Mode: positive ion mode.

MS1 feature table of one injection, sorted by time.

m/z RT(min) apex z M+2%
139.018 14.77 3.2e5 - -
128.107 14.77 3.0e4 - -
383.217 14.77 2.4e4 - -
212.105 14.77 2.0e4 - -
118.091 14.80 2.9e4 - -
214.984 14.84 3.7e4 - -
262.164 14.84 2.7e4 - -
193.143 14.84 2.4e4 - -
122.081 14.87 4.5e5 - -
246.170 14.87 4.0e4 - -
182.023 14.87 2.2e4 - -
186.952 14.91 4.0e4 - -
169.002 14.91 2.3e4 - -
165.091 14.94 2.4e4 - -
164.970 14.94 1.6e4 - -
118.082 14.98 3.2e4 - -
228.123 14.98 1.8e4 - -
119.040 15.01 2.0e4 - -
251.185 15.01 2.0e4 - -
151.112 15.01 1.9e4 - -
119.086 15.01 1.7e4 - -
199.096 15.01 1.7e4 - -
244.154 15.04 3.0e4 - -
112.087 15.07 4.4e5 - -
143.039 15.07 6.1e4 - -
276.195 15.11 2.7e4 - -
109.065 15.14 2.2e4 - -
210.930 15.14 1.8e4 - -
193.122 15.14 1.8e4 - -
91.054 15.21 2.0e4 - -
89.108 15.28 7.1e4 - -
208.934 15.28 3.2e4 - -
118.082 15.28 2.9e4 - -
112.087 15.32 4.6e5 1 -
122.081 15.32 4.1e5 - -
204.123 15.35 1.7e4 - -
112.087 15.42 4.5e5 - -
106.972 15.42 3.0e5 - -
256.274 15.42 2.2e4 - -
74.097 15.45 7.1e5 - -
